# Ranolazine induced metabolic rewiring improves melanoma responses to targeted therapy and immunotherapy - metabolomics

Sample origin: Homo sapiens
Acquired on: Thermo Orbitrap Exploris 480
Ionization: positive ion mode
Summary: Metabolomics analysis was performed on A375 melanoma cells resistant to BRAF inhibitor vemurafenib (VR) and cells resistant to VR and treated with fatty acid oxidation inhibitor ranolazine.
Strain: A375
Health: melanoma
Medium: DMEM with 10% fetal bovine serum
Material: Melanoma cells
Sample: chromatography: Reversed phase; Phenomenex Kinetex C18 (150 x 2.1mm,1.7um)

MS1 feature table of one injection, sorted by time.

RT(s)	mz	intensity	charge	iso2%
122	417.202	5.1e5	-	-
122	87.092	4.9e5	-	-
122	812.617	4.4e5	1	-
122	110.071	4.4e5	-	-
122	249.064	4.4e5	2	-
122	766.538	4.2e5	-	-
122	650.439	3.9e5	-	-
122	113.071	3.5e5	-	-
122	145.065	3.4e5	-	-
122	445.233	3.3e5	-	-
122	419.181	3.3e5	-	-
122	85.029	3.2e5	-	-
122	422.157	3.1e5	-	-
122	228.551	3.0e5	-	-
122	268.578	2.8e5	-	-
122	495.098	2.7e5	-	-
122	242.011	2.7e5	-	-
122	445.197	2.6e5	-	-
122	689.559	2.6e5	-	-
122	770.607	2.6e5	-	-
122	807.187	2.4e5	-	-
122	269.138	2.3e5	-	-
122	743.542	2.1e5	-	-
122	833.589	1.9e5	1	-
122	742.575	1.5e5	-	-
122	226.553	1.1e5	-	-
122	756.554	8.6e5	1	-
122	214.180	5.8e5	-	-
122	333.088	5.0e5	-	-
122	459.074	4.9e5	-	-
122	564.182	4.3e5	-	-
122	676.547	4.1e5	-	-
122	186.131	3.8e5	-	-
122	771.210	3.2e5	-	-
122	240.232	2.9e5	-	-
122	753.392	2.3e5	-	-
122	437.176	1.8e5	-	-
122	732.590	1.7e5	-	-
123	768.589	3.3e5	1	-
123	214.253	2.0e5	-	-
123	801.621	1.7e5	-	-
123	103.087	1.5e5	-	-
123	657.252	6.3e5	-	-
123	207.038	5.2e5	-	-
123	658.256	4.4e5	-	-
123	236.556	4.3e5	-	-
123	586.827	3.3e5	2	-
123	725.532	2.3e5	-	-
123	385.611	1.9e5	-	-
123	286.274	1.9e5	-	-
123	84.044	1.3e5	-	-
123	711.372	8.5e5	1	-
123	313.237	7.9e5	1	-
123	140.082	6.5e5	-	-
123	157.050	5.2e5	-	-
123	144.138	2.3e5	-	-
123	115.050	2.1e5	-	-
123	100.039	1.7e5	-	-
123	213.149	1.7e5	-	-
123	100.510	1.3e5	-	-
123	752.522	1.3e5	-	-
123	131.974	1.1e5	-	-
123	203.091	5.0e5	-	-
123	294.155	4.9e5	-	-
123	748.529	2.0e5	-	-
123	255.232	1.8e5	-	-
123	179.093	1.6e5	-	-
123	195.138	1.6e5	-	-
123	322.186	1.5e5	-	-
123	749.590	1.5e5	-	-
123	369.264	1.2e5	-	-
123	77.999	1.2e5	-	-
123	448.197	1.1e5	-	-
123	268.263	1.0e5	-	-
123	777.562	9.8e4	-	-
123	200.165	9.6e4	-	-
123	180.096	8.8e4	-	-
123	792.590	8.6e4	-	-
124	774.602	7.2e5	-	-
124	742.539	3.8e5	-	-
124	340.231	3.0e5	-	-
124	213.600	2.5e5	-	-
124	318.300	2.4e5	-	-
124	288.253	1.8e5	-	-
124	651.443	1.8e5	-	-
124	199.169	1.4e5	-	-
124	330.163	1.1e5	-	-
124	619.361	9.5e4	-	-
124	187.126	8.4e4	-	-
124	203.086	8.3e4	-	-
124	544.339	7.7e4	-	-
124	811.604	4.2e5	-	-
124	84.621	3.5e5	-	-
124	792.554	2.5e5	1	-
124	721.558	2.0e5	-	-
124	99.014	1.8e5	-	-
124	719.543	1.5e5	-	-
124	81.619	1.3e5	-	-
124	87.512	1.3e5	-	-
124	528.309	1.2e5	-	-
124	690.507	1.1e5	-	-
124	271.190	1.0e5	-	-
124	722.513	9.5e4	-	-
124	700.528	9.1e4	-	-
124	764.523	8.2e4	-	-
124	302.305	5.5e5	-	-
124	130.533	4.2e5	-	-
124	149.023	3.6e5	-	-
124	434.339	3.4e5	-	-
124	87.401	2.8e5	-	-
124	225.196	2.4e5	-	-
124	778.538	1.8e5	-	-
124	223.097	1.6e5	-	-
124	257.172	1.0e5	-	-
124	774.543	9.4e4	-	-
124	149.988	7.3e4	-	-
124	733.558	6.8e4	-	-
124	81.171	6.2e4	-	-
124	724.528	4.3e5	-	-
124	118.528	2.7e5	-	-
124	88.509	2.5e5	-	-
124	804.555	2.3e5	1	-
124	99.512	1.9e5	-	-
124	136.022	1.5e5	-	-
124	374.160	1.4e5	-	-
124	235.190	1.3e5	-	-
124	717.527	1.2e5	-	-
124	126.972	1.2e5	-	-
124	408.759	1.2e5	-	-
124	167.999	1.1e5	-	-
124	760.541	1.0e5	-	-
124	296.146	1.0e5	-	-
124	279.217	8.7e4	-	-
124	239.128	8.0e4	-	-
124	225.185	6.6e4	-	-
124	162.076	6.4e4	-	-
124	169.086	5.8e4	-	-
124	112.112	5.2e4	-	-
125	329.316	1.6e5	-	-
125	346.165	1.2e5	-	-
125	518.322	1.1e5	-	-
125	210.185	8.5e4	-	-
125	98.014	7.9e4	-	-
125	258.279	2.3e5	-	-
125	69.070	2.2e5	-	-
125	261.110	2.2e5	-	-
125	272.222	8.7e4	-	-
125	329.138	7.4e4	-	-
125	413.253	6.4e4	-	-
125	143.143	5.7e4	-	-
125	250.178	7.8e5	1	-
125	211.169	2.6e5	-	-
125	193.159	2.0e5	-	-
125	755.542	1.7e5	-	-
125	500.379	1.3e5	-	-
125	223.169	1.2e5	-	-
125	152.995	9.2e4	-	-
125	273.091	9.0e4	-	-
125	798.541	6.1e4	-	-
125	738.507	6.0e4	-	-
125	131.023	4.3e4	-	-
126	751.547	4.2e5	-	-
126	744.555	3.8e5	-	-
126	718.540	2.5e5	-	-
126	719.578	2.5e5	-	-
126	530.234	2.0e5	1	-
126	421.265	1.8e5	-	-
126	111.522	1.5e5	-	-
126	175.148	1.3e5	-	-
126	336.278	7.4e4	-	-
126	112.520	7.1e4	-	-
126	371.316	7.1e4	-	-
126	762.545	7.0e4	-	-
126	84.733	6.5e4	-	-
126	717.591	6.3e4	-	-
126	183.988	6.2e4	-	-
126	188.000	5.8e4	-	-
126	743.578	5.5e4	-	-
126	772.525	5.4e4	-	-
126	677.550	5.0e4	-	-
126	190.148	4.3e4	-	-
126	407.756	8.5e5	-	-
126	191.164	4.6e5	-	-
126	716.523	2.3e5	-	-
126	392.288	2.3e5	-	-
126	800.616	1.7e5	-	-
126	404.171	1.7e5	-	-
126	732.549	1.3e5	-	-
126	800.553	7.4e4	-	-
126	432.764	7.1e4	-	-
126	111.968	5.8e4	-	-
126	234.132	5.2e4	-	-
126	195.993	1.9e5	-	-
126	255.159	1.3e5	-	-
126	342.278	1.2e5	-	-
126	760.549	1.2e5	-	-
126	81.046	5.5e4	-	-
126	179.064	5.4e4	-	-
126	406.242	4.5e4	-	-
126	167.143	4.4e4	-	-
126	223.064	8.1e5	-	-
126	272.258	5.5e5	1	-
126	418.186	3.0e5	-	-
126	90.008	1.9e5	-	-
126	224.063	1.3e5	-	-
126	392.732	1.1e5	-	-
126	105.520	8.0e4	-	-
126	413.266	7.5e4	-	-
126	325.199	7.1e4	-	-
126	135.080	6.7e4	-	-
126	125.096	6.7e4	-	-
126	524.335	6.6e4	-	-
126	285.206	6.4e4	-	-
126	611.185	5.8e4	-	-
127	111.522	1.5e5	-	-
127	177.164	1.4e5	-	-
127	400.748	1.1e5	-	-
127	415.763	8.6e4	-	-
127	730.574	8.4e4	-	-
127	401.160	7.6e4	-	-
127	597.379	7.6e4	-	-
127	413.756	7.2e4	-	-
127	237.149	6.8e4	-	-
127	367.336	6.0e4	-	-
127	764.598	5.2e4	-	-
127	183.138	4.5e4	-	-
127	750.544	8.6e5	-	-
127	313.237	6.4e5	1	-
127	279.093	4.9e5	1	-
127	408.257	3.9e5	-	-
127	223.988	3.5e5	-	-
127	420.764	3.4e5	-	-
127	754.539	3.1e5	-	-
127	130.522	3.0e5	-	-
127	807.573	2.8e5	-	-
127	676.455	1.8e5	1	-
127	195.174	1.7e5	-	-
127	385.167	1.6e5	-	-
127	798.601	1.3e5	-	-
127	738.543	9.7e4	-	-
127	760.631	9.0e4	-	-
127	277.216	9.0e4	-	-
127	270.316	8.2e4	-	-
127	462.249	7.8e4	-	-
127	372.244	7.4e4	-	-
127	491.361	7.4e4	-	-
127	406.758	6.9e4	-	-
127	151.075	6.7e4	-	-
127	185.154	6.4e4	-	-
127	389.727	6.3e4	-	-
127	248.148	6.3e4	-	-
127	726.505	6.1e4	-	-
127	157.122	6.0e4	-	-
127	720.581	5.5e4	-	-
127	95.086	4.8e4	-	-
127	78.281	4.7e4	-	-
127	832.585	2.3e5	-	-
127	213.601	2.3e5	-	-
127	795.574	1.6e5	-	-
127	283.190	7.9e4	-	-
127	348.274	7.9e4	-	-
127	788.547	6.4e4	-	-
127	786.584	6.1e4	-	-
127	746.604	4.3e4	-	-
127	369.352	6.0e5	-	-
127	192.138	2.7e5	-	-
127	415.261	1.9e5	-	-
127	215.164	9.3e4	-	-
127	181.122	7.8e4	-	-
127	785.085	6.6e4	-	-
127	399.740	6.3e4	-	-
127	393.234	5.5e4	-	-
127	753.561	4.4e4	-	-
128	372.311	1.1e5	-	-
128	801.054	7.2e4	-	-
128	702.507	5.2e4	-	-
128	142.123	4.8e4	-	-
128	174.128	3.4e5	1	-
128	155.129	2.5e5	-	-
128	558.421	9.6e4	-	-
128	528.411	8.2e4	-	-
128	239.164	7.3e4	-	-
128	279.232	7.1e4	-	-
128	253.216	6.9e4	-	-
128	109.524	6.8e4	-	-
128	572.437	6.6e4	-	-
128	197.154	6.2e4	-	-
128	383.243	5.6e4	-	-
128	259.154	4.4e4	-	-
128	293.232	2.1e5	-	-
128	418.280	1.1e5	-	-
128	225.149	8.9e4	-	-
128	310.259	8.1e4	-	-
128	771.577	7.1e4	-	-
128	484.385	7.1e4	-	-
128	274.201	6.1e4	-	-
128	183.988	6.0e4	-	-
128	440.358	5.8e4	-	-
129	522.356	5.5e5	1	-
129	90.008	2.2e5	-	-
129	99.014	1.6e5	-	-
129	428.771	7.1e4	-	-
129	315.214	6.4e4	-	-
129	379.725	6.4e4	-	-
129	316.321	5.1e4	-	-
129	132.066	4.8e4	-	-
129	198.185	6.2e5	-	-
129	329.005	5.3e5	-	-
129	327.008	4.8e5	-	-
129	100.112	2.8e5	-	-
129	299.183	2.3e5	-	-
129	311.185	2.3e5	-	-
129	171.138	1.8e5	-	-
129	331.002	1.4e5	-	-
129	277.201	1.4e5	-	-
129	241.180	7.3e4	-	-
129	253.180	7.2e4	-	-
129	285.298	5.8e4	-	-
129	194.154	4.4e4	-	-
129	500.277	1.6e5	-	-
129	294.228	1.5e5	-	-
129	199.180	1.3e5	-	-
129	183.988	8.3e4	-	-
129	242.211	6.9e4	-	-
129	225.196	6.4e4	-	-
129	550.351	5.0e4	-	-
130	394.142	2.8e5	-	-
130	384.322	1.0e5	-	-
130	788.047	9.2e4	-	-
130	155.993	7.2e4	-	-
130	299.222	7.1e4	-	-
130	339.214	5.7e4	-	-
130	772.525	5.1e4	-	-
130	406.242	5.0e4	-	-
130	358.165	6.0e5	1	-
130	466.329	3.1e5	1	-
130	377.115	1.6e5	-	-
130	223.096	9.6e4	-	-
130	396.139	8.8e4	-	-
130	363.120	8.2e4	-	-
130	578.273	8.0e4	-	-
130	343.266	7.3e4	-	-
130	341.138	6.4e4	-	-
130	456.157	6.4e4	-	-
130	67.042	4.4e4	-	-
130	420.181	2.9e5	-	-
130	302.305	2.7e5	1	-
130	151.112	1.2e5	-	-
130	177.055	1.2e5	-	-
130	384.181	1.1e5	-	-
130	235.097	8.5e4	-	-
130	237.185	7.9e4	-	-
130	130.098	5.9e4	-	-
130	177.127	5.8e4	-	-
130	325.201	4.9e4	-	-
130	295.190	2.5e5	1	-
130	255.195	1.9e5	-	-
130	249.206	1.8e5	-	-
130	271.188	1.4e5	-	-
130	227.201	7.3e4	-	-
130	604.288	6.1e4	-	-
130	277.177	5.0e4	-	-
131	172.170	2.1e5	-	-
131	183.987	6.1e4	-	-
131	405.740	5.5e4	-	-
131	126.103	9.0e5	-	-
131	111.092	8.8e5	-	-
131	97.076	6.8e5	-	-
131	101.071	6.8e5	-	-
131	74.060	4.8e5	-	-
131	122.071	4.4e5	-	-
131	101.035	3.7e5	-	-
131	95.061	3.2e5	-	-
131	88.076	3.0e5	-	-
131	138.103	2.4e5	-	-
131	125.090	1.9e5	-	-
131	127.087	1.4e5	-	-
131	119.082	1.1e5	-	-
131	139.098	6.3e4	-	-
131	206.140	5.2e4	-	-
131	133.079	4.0e4	-	-
131	136.087	2.6e5	-	-
131	313.530	1.6e5	2	-
131	152.082	1.4e5	-	-
131	141.066	7.9e4	-	-
131	183.174	5.5e4	-	-
131	304.300	4.4e5	1	-
131	494.073	3.8e5	1	-
131	258.279	1.9e5	-	-
131	227.409	1.8e5	-	-
131	413.288	1.1e5	-	-
131	314.528	1.0e5	-	-
131	732.552	1.0e5	-	-
131	122.521	8.5e4	-	-
131	531.107	8.2e4	-	-
131	398.327	7.8e4	-	-
131	373.295	7.5e4	-	-
131	848.222	7.3e4	-	-
131	616.463	6.0e4	-	-
131	743.578	5.6e4	-	-
